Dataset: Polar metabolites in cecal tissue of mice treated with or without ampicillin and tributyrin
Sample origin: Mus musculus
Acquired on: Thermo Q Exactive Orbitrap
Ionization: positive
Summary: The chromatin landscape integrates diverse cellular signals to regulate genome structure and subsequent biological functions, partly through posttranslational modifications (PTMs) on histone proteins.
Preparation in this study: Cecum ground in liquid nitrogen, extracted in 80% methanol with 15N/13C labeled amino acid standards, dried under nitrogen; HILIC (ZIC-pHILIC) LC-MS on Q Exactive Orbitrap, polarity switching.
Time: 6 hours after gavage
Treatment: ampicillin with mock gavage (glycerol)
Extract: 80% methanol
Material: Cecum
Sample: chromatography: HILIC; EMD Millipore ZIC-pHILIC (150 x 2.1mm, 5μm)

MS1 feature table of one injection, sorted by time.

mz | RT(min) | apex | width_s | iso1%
154.072 | 8.40 | 8.1e4 | 13 | -
274.140 | 8.40 | 7.0e4 | 17 | -
175.999 | 8.40 | 6.6e4 | 21 | -
100.050 | 8.40 | 5.5e4 | 29 | -
217.155 | 8.40 | 5.2e4 | 21 | -
188.092 | 8.40 | 5.2e4 | 33 | -
98.060 | 8.40 | 5.1e4 | 54 | -
122.071 | 8.40 | 5.0e4 | 46 | -
154.061 | 8.40 | 5.0e4 | 21 | -
224.114 | 8.40 | 4.7e4 | 11 | -
780.388 | 8.41 | 6.0e4 | 27 | 41
72.976 | 8.44 | 3.6e5 | 11 | -
200.054 | 8.44 | 2.1e5 | 21 | -
89.071 | 8.44 | 7.1e4 | 58 | -
136.995 | 8.44 | 6.8e4 | 10 | -
187.144 | 8.44 | 5.9e4 | 23 | -
222.149 | 8.44 | 4.5e4 | 23 | -
611.267 | 8.44 | 1.0e5 | 17 | 34
59.060 | 8.47 | 3.8e5 | 114 | -
257.149 | 8.47 | 5.7e4 | 31 | -
297.084 | 8.47 | 5.6e4 | 29 | -
217.118 | 8.47 | 5.6e4 | 17 | -
99.044 | 8.47 | 4.6e4 | 25 | -
173.137 | 8.47 | 4.6e4 | 23 | -
583.255 | 8.47 | 7.0e4 | 25 | 37
661.138 | 8.47 | 4.9e4 | 13 | 32
116.070 | 8.50 | 3.6e5 | 60 | -
106.086 | 8.50 | 2.2e5 | 21 | -
158.081 | 8.50 | 2.0e5 | 15 | -
170.081 | 8.50 | 1.9e5 | 27 | -
58.065 | 8.50 | 1.3e5 | 6 | -
189.123 | 8.50 | 1.2e5 | 25 | -
269.161 | 8.50 | 6.5e4 | 11 | -
336.070 | 8.50 | 5.0e4 | 11 | -
224.139 | 8.50 | 4.5e4 | 21 | -
298.114 | 8.53 | 6.0e5 | 15 | 13
100.075 | 8.53 | 5.7e5 | 19 | -
163.133 | 8.53 | 3.0e5 | 176 | -
88.112 | 8.53 | 2.5e5 | 226 | -
203.102 | 8.53 | 9.7e4 | 19 | -
